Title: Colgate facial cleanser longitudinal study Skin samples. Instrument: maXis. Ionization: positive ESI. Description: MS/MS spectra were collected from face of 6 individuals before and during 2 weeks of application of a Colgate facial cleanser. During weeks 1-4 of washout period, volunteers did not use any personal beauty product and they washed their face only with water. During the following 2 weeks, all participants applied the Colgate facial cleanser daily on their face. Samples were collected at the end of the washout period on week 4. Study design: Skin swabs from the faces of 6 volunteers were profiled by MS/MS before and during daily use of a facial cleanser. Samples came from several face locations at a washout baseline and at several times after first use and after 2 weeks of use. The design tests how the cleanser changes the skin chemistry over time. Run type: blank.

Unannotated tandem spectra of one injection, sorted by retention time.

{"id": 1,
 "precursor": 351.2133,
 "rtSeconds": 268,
 "peaks": [[95.088,75],[123.035,40],[123.116,34],[139.114,70],[167.069,55],[175.070,39],[179.040,53],[181.084,68],[251.173,43],[269.161,38],[273.217,32],[281.057,49],[309.162,44],[313.211,67],[335.227,66],[349.152,52],[349.198,219],[351.211,1000]]}

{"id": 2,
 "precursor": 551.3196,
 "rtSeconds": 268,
 "peaks": [[119.031,101],[179.101,103],[235.096,109],[247.171,108],[309.154,109],[335.177,148],[393.228,103],[409.222,106],[435.228,114],[477.247,103],[507.237,103],[517.213,105],[531.262,153],[532.284,117],[548.367,103],[549.310,540],[549.381,275],[551.318,1000]]}

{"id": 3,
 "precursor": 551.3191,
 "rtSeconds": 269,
 "peaks": [[119.088,120],[167.066,172],[179.070,126],[211.126,120],[251.121,136],[261.191,197],[290.207,358],[323.151,122],[373.118,131],[435.229,243],[480.476,123],[517.183,157],[531.296,156],[548.259,132],[549.274,211],[549.316,338],[549.361,447],[551.315,1000]]}

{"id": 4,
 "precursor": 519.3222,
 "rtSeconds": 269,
 "peaks": [[125.101,96],[131.049,94],[159.082,114],[163.106,151],[214.092,88],[218.117,97],[226.157,108],[227.143,107],[261.109,142],[283.226,105],[328.155,109],[419.230,91],[463.335,107],[483.319,91],[499.310,164],[517.269,329],[517.309,389],[519.323,1000]]}

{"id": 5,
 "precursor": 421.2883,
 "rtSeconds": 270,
 "peaks": [[95.080,64],[123.041,59],[125.097,68],[161.056,63],[183.133,53],[187.111,57],[234.125,54],[235.199,57],[251.125,61],[283.116,58],[287.208,60],[309.110,80],[341.251,61],[361.233,68],[405.250,62],[419.239,311],[419.278,534],[421.291,1000]]}

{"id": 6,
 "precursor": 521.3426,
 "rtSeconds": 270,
 "peaks": [[111.081,55],[175.147,53],[183.143,57],[187.114,48],[191.107,62],[221.154,59],[251.127,45],[261.112,55],[265.134,45],[307.149,50],[307.191,60],[359.176,53],[486.340,46],[503.305,50],[503.342,110],[519.285,296],[519.321,415],[521.340,1000]]}

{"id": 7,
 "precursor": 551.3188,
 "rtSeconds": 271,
 "peaks": [[117.096,114],[173.085,131],[177.091,155],[284.104,125],[291.213,113],[309.166,132],[335.179,119],[342.176,154],[343.153,128],[343.205,129],[433.230,285],[530.310,126],[534.320,135],[535.329,167],[548.360,160],[549.292,696],[549.362,400],[551.322,1000]]}

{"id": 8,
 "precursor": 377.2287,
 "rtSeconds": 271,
 "peaks": [[97.091,185],[99.043,257],[107.086,200],[113.097,175],[149.140,170],[165.092,168],[171.073,249],[173.132,170],[204.025,175],[212.103,180],[219.094,183],[222.135,281],[237.110,299],[269.101,217],[359.264,220],[361.229,175],[375.216,331],[377.227,1000]]}

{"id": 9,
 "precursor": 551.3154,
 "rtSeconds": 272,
 "peaks": [[212.118,121],[228.909,113],[251.127,110],[263.125,116],[291.148,144],[304.158,135],[305.171,107],[333.170,137],[335.177,194],[352.188,111],[409.209,110],[435.229,112],[517.282,115],[533.319,154],[537.355,120],[549.302,974],[549.332,604],[551.318,1000]]}

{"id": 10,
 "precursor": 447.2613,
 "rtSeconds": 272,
 "peaks": [[125.057,310],[127.107,277],[157.097,306],[175.113,335],[189.170,314],[193.115,331],[202.137,298],[246.150,277],[249.143,380],[253.149,478],[259.147,673],[335.174,294],[401.271,298],[429.241,694],[431.279,282],[445.252,808],[445.300,384],[447.266,1000]]}

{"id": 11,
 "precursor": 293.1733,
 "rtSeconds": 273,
 "peaks": [[93.069,575],[95.086,261],[113.058,221],[123.043,201],[127.068,187],[155.111,230],[159.123,210],[171.115,172],[179.143,167],[183.095,345],[209.134,241],[211.167,172],[235.137,227],[237.070,216],[275.201,457],[277.139,354],[291.189,178],[293.170,1000]]}

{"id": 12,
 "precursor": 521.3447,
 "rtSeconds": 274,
 "peaks": [[123.047,61],[149.096,62],[171.122,54],[177.085,52],[205.088,50],[217.157,48],[251.164,92],[259.168,107],[275.170,53],[291.147,74],[295.192,58],[397.259,53],[423.265,50],[435.264,54],[501.310,80],[519.305,286],[519.333,359],[521.343,1000]]}

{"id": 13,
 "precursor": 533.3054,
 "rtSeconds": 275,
 "peaks": [[209.156,146],[223.147,125],[242.135,134],[261.109,139],[267.155,134],[307.147,118],[309.163,110],[311.205,98],[326.060,114],[333.184,113],[359.206,97],[417.232,109],[477.279,152],[515.273,109],[515.321,122],[517.310,173],[531.285,330],[533.305,1000]]}

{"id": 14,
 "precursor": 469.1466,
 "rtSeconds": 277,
 "peaks": [[125.082,39],[147.119,54],[164.113,56],[195.097,42],[211.139,44],[217.164,38],[249.188,51],[263.148,41],[265.171,50],[279.166,47],[311.696,41],[351.216,37],[371.257,50],[415.279,62],[417.264,71],[467.246,81],[467.277,80],[469.145,1000]]}

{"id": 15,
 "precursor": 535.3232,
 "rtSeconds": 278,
 "peaks": [[115.074,59],[184.076,74],[195.067,60],[225.116,73],[247.123,66],[251.125,74],[252.135,71],[263.068,59],[278.184,62],[306.173,67],[335.180,90],[393.228,68],[401.246,57],[477.273,63],[517.296,68],[518.318,69],[533.302,385],[535.326,1000]]}

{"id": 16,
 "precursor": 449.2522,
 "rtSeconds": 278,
 "peaks": [[85.062,139],[143.111,147],[149.055,155],[175.071,143],[178.050,137],[182.132,132],[183.098,183],[207.134,134],[229.067,221],[266.151,143],[311.181,151],[317.184,139],[373.203,130],[414.237,134],[430.251,202],[447.200,195],[447.248,490],[449.249,1000]]}

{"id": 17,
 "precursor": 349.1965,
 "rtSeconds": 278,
 "peaks": [[97.063,127],[113.061,165],[127.070,136],[173.110,118],[188.109,160],[198.107,132],[209.137,177],[221.073,165],[225.159,134],[252.204,136],[261.172,155],[273.156,169],[274.156,144],[291.146,193],[299.194,127],[305.218,141],[347.184,200],[349.198,1000]]}

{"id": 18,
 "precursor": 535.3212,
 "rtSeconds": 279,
 "peaks": [[135.086,86],[209.124,75],[251.095,77],[251.183,71],[277.178,134],[327.181,75],[381.227,70],[419.238,111],[420.234,132],[433.250,73],[475.229,85],[499.285,74],[516.279,82],[517.320,120],[532.296,122],[533.311,507],[533.374,99],[535.322,1000]]}

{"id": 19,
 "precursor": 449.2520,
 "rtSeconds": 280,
 "peaks": [[107.093,531],[117.056,367],[122.041,292],[123.041,363],[125.096,354],[133.106,314],[149.057,341],[197.134,359],[216.143,425],[224.098,350],[249.114,310],[261.151,319],[267.115,297],[333.176,451],[389.199,540],[411.256,305],[447.230,1000],[447.270,925]]}

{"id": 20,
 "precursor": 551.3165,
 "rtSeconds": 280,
 "peaks": [[171.115,208],[178.060,195],[207.095,267],[223.133,227],[239.177,219],[249.149,214],[251.122,290],[252.131,321],[273.180,225],[335.186,399],[335.218,198],[393.218,206],[491.264,195],[535.321,193],[549.250,265],[549.302,1000],[549.360,418],[551.314,838]]}

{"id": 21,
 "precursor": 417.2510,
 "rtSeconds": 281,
 "peaks": [[155.111,198],[167.058,151],[171.110,194],[181.050,149],[186.087,167],[191.071,141],[227.132,349],[229.151,145],[231.015,149],[241.148,182],[246.152,252],[251.096,176],[298.126,136],[383.253,153],[385.132,172],[399.239,1000],[400.237,176],[415.248,442]]}

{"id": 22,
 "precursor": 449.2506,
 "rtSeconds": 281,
 "peaks": [[149.023,107],[153.089,186],[176.074,115],[179.069,103],[179.106,155],[223.097,110],[229.143,100],[233.119,200],[245.121,125],[249.145,131],[305.167,217],[309.172,112],[395.215,105],[433.271,190],[447.235,264],[447.285,186],[447.330,116],[449.247,1000]]}

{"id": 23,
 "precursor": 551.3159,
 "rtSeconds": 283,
 "peaks": [[183.101,110],[191.106,175],[205.161,155],[223.135,117],[307.113,107],[309.169,156],[335.180,420],[338.113,126],[349.208,113],[351.219,110],[392.223,146],[393.216,120],[517.190,108],[535.326,108],[548.293,114],[549.297,515],[549.368,460],[551.316,1000]]}

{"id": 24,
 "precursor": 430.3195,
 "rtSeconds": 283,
 "peaks": [[111.079,560],[127.118,330],[137.058,360],[141.092,505],[149.131,320],[163.117,340],[188.156,325],[189.114,990],[229.154,445],[243.155,490],[251.147,350],[331.148,405],[381.236,385],[395.271,1000],[396.280,360],[411.277,390],[413.253,595],[430.321,495]]}

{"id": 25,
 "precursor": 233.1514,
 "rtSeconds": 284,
 "peaks": [[83.048,51],[143.113,76],[145.015,111],[147.122,52],[214.109,67],[228.007,58],[231.251,78],[233.149,1000]]}

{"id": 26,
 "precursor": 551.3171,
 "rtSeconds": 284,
 "peaks": [[141.089,71],[155.103,68],[179.099,68],[184.073,111],[205.088,97],[251.122,74],[251.177,83],[273.148,91],[292.157,77],[309.167,165],[335.179,214],[359.212,64],[377.201,70],[445.263,79],[531.304,84],[549.304,252],[549.381,92],[551.317,1000]]}

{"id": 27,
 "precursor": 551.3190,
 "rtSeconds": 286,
 "peaks": [[95.048,131],[131.084,137],[163.076,120],[207.093,102],[227.125,172],[251.128,199],[251.153,160],[309.171,106],[324.204,114],[335.182,291],[378.186,132],[379.208,119],[500.321,102],[548.326,171],[548.370,124],[549.296,841],[549.360,215],[551.313,1000]]}

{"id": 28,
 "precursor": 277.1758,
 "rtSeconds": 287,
 "peaks": [[111.078,125],[128.041,103],[135.114,95],[137.096,91],[143.109,135],[145.106,78],[149.132,148],[163.143,106],[233.050,73],[233.143,60],[241.130,123],[245.121,116],[259.139,61],[260.124,96],[275.194,118],[277.174,1000]]}

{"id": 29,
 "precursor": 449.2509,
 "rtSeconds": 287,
 "peaks": [[91.054,144],[93.069,122],[127.076,155],[161.130,132],[167.107,228],[180.073,117],[207.139,127],[229.085,122],[272.153,112],[281.160,112],[297.180,132],[305.176,110],[312.012,135],[375.185,172],[432.292,118],[447.240,263],[447.274,341],[449.248,1000]]}

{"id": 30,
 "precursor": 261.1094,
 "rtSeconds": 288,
 "peaks": [[99.044,72],[127.112,62],[140.107,46],[208.013,73],[243.206,85],[261.109,1000]]}

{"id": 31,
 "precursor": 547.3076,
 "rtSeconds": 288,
 "peaks": [[189.112,269],[195.101,302],[199.129,319],[227.130,519],[245.143,287],[249.120,433],[249.150,322],[333.164,367],[336.193,266],[337.100,290],[415.246,334],[511.338,355],[512.295,525],[513.354,298],[529.317,466],[545.270,269],[545.328,886],[547.300,1000]]}

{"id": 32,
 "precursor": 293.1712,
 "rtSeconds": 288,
 "peaks": [[107.080,197],[133.099,148],[144.094,210],[151.108,284],[155.102,150],[167.144,167],[168.107,194],[177.129,153],[199.147,142],[223.027,158],[223.133,183],[243.246,153],[259.154,180],[275.191,325],[276.118,210],[277.218,216],[291.196,601],[293.170,1000]]}

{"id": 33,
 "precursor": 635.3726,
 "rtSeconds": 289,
 "peaks": [[148.083,147],[161.095,167],[163.072,171],[251.123,207],[292.164,145],[309.173,227],[336.186,225],[344.186,167],[415.227,195],[483.180,151],[500.983,167],[502.323,147],[521.326,145],[618.380,173],[632.391,253],[633.346,416],[633.424,189],[635.372,1000]]}

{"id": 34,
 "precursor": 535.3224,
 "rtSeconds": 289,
 "peaks": [[101.060,86],[117.033,89],[135.115,131],[139.082,81],[191.105,83],[193.155,87],[199.147,89],[213.121,125],[249.146,126],[251.129,211],[333.208,107],[335.189,126],[393.224,262],[419.232,106],[435.261,99],[517.184,86],[533.304,564],[535.324,1000]]}

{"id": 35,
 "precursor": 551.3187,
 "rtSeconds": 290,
 "peaks": [[97.034,156],[97.066,163],[125.089,144],[183.095,179],[184.077,147],[199.094,155],[221.118,225],[245.144,214],[249.142,176],[251.124,219],[259.159,203],[333.164,249],[335.182,181],[361.216,149],[535.330,177],[549.291,295],[549.354,438],[551.320,1000]]}

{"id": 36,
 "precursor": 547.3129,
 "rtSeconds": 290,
 "peaks": [[125.095,301],[143.106,374],[189.105,295],[193.084,311],[223.092,477],[225.157,255],[251.079,255],[252.049,275],[263.129,248],[297.148,268],[309.166,480],[331.162,258],[337.116,377],[369.209,354],[532.286,371],[544.320,460],[545.274,539],[545.341,1000]]}

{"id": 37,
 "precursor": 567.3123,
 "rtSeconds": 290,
 "peaks": [[81.035,176],[183.100,200],[207.115,171],[227.166,229],[236.100,173],[251.123,185],[267.156,281],[297.109,378],[324.174,176],[325.207,176],[335.185,217],[337.105,210],[337.196,171],[363.251,195],[534.305,181],[565.300,520],[565.370,861],[567.319,1000]]}

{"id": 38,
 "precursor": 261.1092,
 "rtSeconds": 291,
 "peaks": [[99.076,53],[101.058,53],[105.068,98],[111.079,59],[125.095,52],[137.097,80],[153.090,80],[177.159,42],[183.115,59],[187.158,72],[201.151,108],[259.163,27],[261.106,1000]]}

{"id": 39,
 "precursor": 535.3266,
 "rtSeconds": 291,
 "peaks": [[107.089,158],[199.129,96],[264.146,123],[285.212,161],[335.182,115],[345.232,152],[369.226,135],[373.221,380],[387.242,141],[393.229,132],[417.213,97],[419.230,112],[435.269,96],[515.312,250],[517.318,151],[533.279,331],[533.312,561],[535.320,1000]]}

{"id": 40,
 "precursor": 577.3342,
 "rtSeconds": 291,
 "peaks": [[159.115,108],[213.110,131],[223.092,106],[233.148,110],[243.162,106],[269.125,108],[275.204,122],[321.210,155],[333.182,175],[335.219,126],[383.211,117],[388.204,139],[402.220,109],[437.258,117],[461.252,103],[556.370,167],[575.320,466],[577.335,1000]]}

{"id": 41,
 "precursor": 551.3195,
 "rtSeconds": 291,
 "peaks": [[143.106,233],[181.085,190],[184.075,244],[197.141,192],[251.122,204],[277.139,253],[283.145,186],[297.149,181],[351.177,208],[494.324,195],[498.315,271],[513.322,281],[534.340,186],[538.520,233],[548.344,294],[549.309,903],[549.383,559],[551.325,1000]]}

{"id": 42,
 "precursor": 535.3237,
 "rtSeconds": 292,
 "peaks": [[111.081,79],[184.071,144],[191.142,71],[309.166,89],[317.178,79],[335.182,145],[350.211,75],[355.212,190],[359.241,92],[369.221,109],[373.216,124],[374.221,79],[387.239,235],[515.327,153],[533.272,200],[533.310,571],[533.390,176],[535.326,1000]]}

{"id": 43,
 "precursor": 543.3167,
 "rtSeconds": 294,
 "peaks": [[143.103,449],[157.079,251],[199.097,243],[199.127,206],[201.111,209],[201.165,266],[229.159,212],[251.116,339],[331.224,232],[335.215,218],[356.019,209],[385.227,486],[463.312,249],[487.264,218],[505.362,328],[527.308,362],[541.274,271],[543.323,1000]]}

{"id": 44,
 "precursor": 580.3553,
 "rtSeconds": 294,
 "peaks": [[129.058,208],[140.071,201],[173.131,196],[261.107,255],[266.150,181],[267.153,425],[272.102,198],[293.206,189],[335.215,224],[337.204,186],[391.234,196],[464.267,174],[520.294,177],[543.371,198],[561.338,222],[577.327,1000],[578.331,423],[580.353,427]]}

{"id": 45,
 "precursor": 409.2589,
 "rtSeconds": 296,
 "peaks": [[85.063,100],[160.080,98],[161.134,145],[167.111,102],[176.057,102],[223.130,184],[240.161,147],[247.135,123],[258.045,106],[259.170,95],[321.814,103],[326.228,116],[377.271,102],[393.221,118],[407.166,100],[407.201,113],[407.241,166],[409.253,1000]]}

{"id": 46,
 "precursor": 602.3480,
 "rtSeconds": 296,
 "peaks": [[143.108,239],[167.102,263],[170.116,943],[189.111,480],[227.127,281],[228.133,235],[245.128,183],[251.113,220],[291.199,180],[319.187,252],[392.206,241],[407.247,213],[414.247,415],[415.237,524],[442.212,263],[445.236,311],[584.353,198],[602.349,1000]]}

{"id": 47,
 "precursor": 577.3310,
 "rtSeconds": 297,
 "peaks": [[173.095,177],[193.121,144],[211.130,235],[227.122,145],[267.156,179],[312.247,142],[333.205,193],[335.177,136],[401.209,151],[419.231,193],[435.231,164],[461.256,165],[476.294,153],[543.315,188],[559.345,141],[574.305,167],[575.325,739],[577.336,1000]]}

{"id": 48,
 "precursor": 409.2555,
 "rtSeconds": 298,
 "peaks": [[94.076,96],[135.113,87],[139.107,96],[141.093,114],[165.095,87],[166.091,95],[193.152,81],[209.155,88],[219.185,97],[221.146,100],[224.135,112],[257.171,80],[333.194,88],[373.246,108],[375.245,95],[393.323,81],[407.247,148],[409.255,1000]]}

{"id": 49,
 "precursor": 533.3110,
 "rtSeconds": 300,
 "peaks": [[83.047,161],[109.064,251],[127.077,183],[169.079,191],[233.114,183],[235.131,165],[249.146,167],[259.141,183],[291.167,199],[333.205,191],[361.205,165],[419.244,311],[433.259,269],[501.281,185],[517.322,227],[531.298,833],[531.371,157],[533.304,1000]]}

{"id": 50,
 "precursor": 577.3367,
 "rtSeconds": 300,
 "peaks": [[125.098,108],[167.102,107],[227.125,151],[245.136,118],[249.145,102],[361.185,105],[365.140,104],[367.190,97],[370.227,89],[401.207,125],[415.229,97],[418.228,87],[419.238,140],[437.244,88],[561.321,107],[574.325,144],[575.323,446],[577.332,1000]]}

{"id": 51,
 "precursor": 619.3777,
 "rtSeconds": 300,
 "peaks": [[99.044,108],[212.146,109],[227.121,208],[245.138,214],[271.143,115],[279.181,138],[333.206,186],[387.246,205],[393.970,110],[431.265,194],[433.250,129],[503.291,246],[559.312,119],[583.337,179],[603.378,123],[617.285,117],[617.364,403],[619.371,1000]]}

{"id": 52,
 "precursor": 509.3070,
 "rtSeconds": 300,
 "peaks": [[99.044,415],[123.083,247],[165.123,249],[173.074,199],[179.103,228],[192.141,197],[193.151,192],[211.126,234],[225.106,249],[237.142,228],[237.185,194],[272.164,207],[283.156,220],[297.141,231],[319.188,194],[493.306,236],[507.240,236],[507.290,1000]]}

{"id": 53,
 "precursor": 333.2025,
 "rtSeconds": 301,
 "peaks": [[111.078,46],[149.061,43],[149.096,74],[150.058,48],[167.140,52],[184.096,42],[190.123,46],[193.123,55],[195.119,42],[216.104,46],[223.096,51],[255.180,69],[263.215,50],[274.144,52],[275.158,87],[276.166,40],[331.144,51],[333.201,1000]]}

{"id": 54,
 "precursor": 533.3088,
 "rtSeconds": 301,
 "peaks": [[127.072,139],[165.097,247],[167.069,140],[169.085,111],[184.071,173],[233.122,129],[259.168,117],[273.157,129],[317.170,124],[319.188,140],[331.189,130],[335.186,183],[375.216,165],[391.210,123],[531.273,279],[531.323,403],[531.378,168],[533.306,1000]]}

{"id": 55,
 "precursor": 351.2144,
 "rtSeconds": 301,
 "peaks": [[88.970,146],[147.041,110],[165.128,150],[215.106,140],[231.178,153],[237.152,112],[244.147,115],[254.147,102],[264.194,138],[272.178,100],[292.203,123],[292.244,130],[293.206,108],[333.173,183],[349.171,240],[349.197,338],[349.235,105],[351.211,1000]]}

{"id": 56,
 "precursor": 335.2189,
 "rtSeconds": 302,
 "peaks": [[125.061,53],[151.074,57],[152.125,63],[165.127,54],[175.106,84],[179.104,52],[181.124,109],[183.139,55],[189.152,64],[193.123,83],[199.130,75],[217.061,56],[247.163,65],[315.239,62],[317.199,90],[333.166,123],[333.207,384],[335.217,1000]]}

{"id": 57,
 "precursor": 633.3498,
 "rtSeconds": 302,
 "peaks": [[113.095,196],[193.122,178],[207.103,172],[227.128,249],[241.142,186],[265.143,235],[303.155,182],[370.220,172],[397.231,305],[399.230,203],[427.221,243],[445.231,180],[595.343,343],[596.352,184],[631.325,456],[631.377,370],[631.419,215],[633.351,1000]]}

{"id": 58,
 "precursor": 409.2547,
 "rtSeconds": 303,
 "peaks": [[85.065,158],[147.116,155],[164.117,196],[167.096,168],[193.124,254],[196.102,171],[209.111,153],[213.162,191],[279.118,150],[291.156,160],[293.210,178],[330.245,163],[390.223,191],[391.236,214],[393.262,173],[407.231,178],[407.275,173],[409.255,1000]]}

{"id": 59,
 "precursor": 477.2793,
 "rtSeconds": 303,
 "peaks": [[95.086,156],[100.046,178],[107.085,128],[124.046,137],[125.093,189],[151.110,141],[163.067,222],[169.157,139],[203.112,178],[237.145,209],[247.171,135],[259.135,143],[299.204,137],[317.169,198],[437.264,135],[461.314,192],[475.281,835],[477.279,1000]]}

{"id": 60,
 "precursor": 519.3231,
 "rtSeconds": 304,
 "peaks": [[139.115,84],[167.138,81],[173.098,93],[185.098,79],[189.110,100],[246.172,81],[261.227,78],[275.122,98],[279.164,130],[333.208,89],[335.180,94],[380.248,104],[499.299,88],[501.295,110],[504.332,94],[517.257,152],[517.313,1000],[519.322,759]]}

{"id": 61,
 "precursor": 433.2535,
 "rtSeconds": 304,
 "peaks": [[142.090,89],[149.132,103],[157.095,89],[221.112,86],[231.063,104],[245.119,90],[249.112,119],[291.147,107],[312.009,111],[325.142,120],[333.197,215],[337.202,90],[397.144,88],[416.289,90],[431.204,101],[431.235,242],[431.276,354],[433.251,1000]]}

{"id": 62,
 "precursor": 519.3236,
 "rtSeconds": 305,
 "peaks": [[139.083,89],[143.105,96],[167.069,122],[189.132,125],[247.172,91],[257.187,157],[283.088,84],[290.199,86],[315.155,82],[335.207,96],[377.206,94],[378.205,86],[443.271,87],[501.316,221],[503.269,87],[516.301,123],[517.306,1000],[519.321,853]]}

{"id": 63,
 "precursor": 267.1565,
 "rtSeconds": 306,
 "peaks": [[97.063,56],[111.083,47],[111.114,75],[141.131,48],[151.115,57],[159.109,52],[169.121,69],[177.088,41],[177.125,45],[191.173,43],[221.196,46],[249.147,158],[251.159,44],[251.199,88],[265.140,77],[265.176,43],[265.252,51],[267.155,1000]]}

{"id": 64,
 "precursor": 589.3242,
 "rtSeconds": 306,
 "peaks": [[143.110,375],[203.110,513],[205.049,404],[227.129,782],[291.195,389],[333.199,469],[399.229,338],[401.219,927],[415.232,676],[553.304,786],[569.375,385],[571.309,640],[572.316,498],[586.302,356],[586.355,480],[587.336,666],[587.382,575],[589.327,1000]]}

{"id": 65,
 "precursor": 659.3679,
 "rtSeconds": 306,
 "peaks": [[111.079,293],[171.101,326],[189.112,346],[227.128,1000],[265.145,271],[283.156,504],[335.214,289],[397.220,449],[415.232,543],[435.233,330],[453.251,642],[471.251,392],[605.315,250],[623.350,466],[624.343,296],[657.365,234],[657.408,479],[659.371,769]]}

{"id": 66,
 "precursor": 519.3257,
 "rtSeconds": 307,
 "peaks": [[141.052,72],[175.098,82],[197.129,111],[239.130,76],[258.150,73],[262.107,94],[267.174,77],[291.117,119],[317.173,106],[370.172,72],[403.242,85],[459.258,118],[499.304,83],[500.267,74],[501.304,75],[503.340,88],[517.307,306],[519.328,1000]]}

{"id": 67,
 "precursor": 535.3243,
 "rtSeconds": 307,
 "peaks": [[163.115,115],[177.131,99],[275.224,111],[277.180,116],[295.131,154],[301.140,106],[319.195,204],[323.127,103],[335.217,101],[336.225,103],[365.141,110],[516.376,101],[517.314,208],[532.296,163],[533.227,587],[533.307,635],[533.384,279],[535.326,1000]]}

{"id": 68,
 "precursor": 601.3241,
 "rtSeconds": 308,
 "peaks": [[125.094,196],[171.103,248],[191.110,166],[227.127,410],[253.139,121],[305.144,106],[335.217,171],[397.217,273],[398.216,115],[413.215,593],[414.226,145],[415.237,212],[565.303,112],[581.347,105],[583.308,1000],[584.319,286],[598.328,521],[599.339,500]]}

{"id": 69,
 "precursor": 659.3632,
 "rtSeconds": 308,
 "peaks": [[145.098,387],[181.124,313],[189.111,266],[191.137,334],[209.116,347],[227.127,935],[249.149,403],[266.150,449],[331.170,365],[349.206,331],[415.230,269],[605.324,365],[614.390,276],[623.353,514],[641.367,406],[642.347,319],[657.336,536],[659.373,1000]]}

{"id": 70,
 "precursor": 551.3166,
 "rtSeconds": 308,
 "peaks": [[95.088,141],[107.086,144],[163.108,146],[208.114,139],[234.119,137],[235.128,146],[273.147,141],[289.138,129],[319.164,169],[341.958,131],[358.259,142],[363.213,174],[497.293,146],[526.490,164],[535.323,170],[549.310,575],[549.371,1000],[551.308,468]]}

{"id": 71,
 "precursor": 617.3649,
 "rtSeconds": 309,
 "peaks": [[138.070,180],[149.096,132],[173.094,161],[221.151,214],[251.125,137],[261.180,166],[295.180,146],[335.215,170],[347.186,142],[393.219,199],[405.257,160],[503.297,185],[515.291,134],[559.321,139],[615.318,238],[615.362,384],[615.413,163],[617.371,1000]]}

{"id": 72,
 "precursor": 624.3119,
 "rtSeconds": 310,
 "peaks": [[99.079,104],[125.095,99],[139.077,122],[163.150,106],[167.940,115],[168.099,120],[184.106,130],[335.221,101],[352.943,105],[365.231,116],[393.968,168],[489.300,105],[621.329,128],[621.384,160],[622.033,1000],[622.310,165],[622.392,304],[624.317,299]]}

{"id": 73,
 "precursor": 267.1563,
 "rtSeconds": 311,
 "peaks": [[107.084,63],[147.050,70],[149.131,67],[163.143,29],[181.099,82],[230.165,44],[231.118,42],[235.067,38],[249.224,72],[249.260,54],[267.155,1000]]}

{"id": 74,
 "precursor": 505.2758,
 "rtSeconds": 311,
 "peaks": [[113.059,95],[159.104,89],[182.122,96],[183.093,101],[191.143,97],[201.168,82],[233.151,123],[235.162,83],[246.156,81],[257.124,91],[317.173,725],[317.296,83],[395.308,80],[485.309,94],[487.306,82],[503.299,431],[503.330,619],[505.280,1000]]}
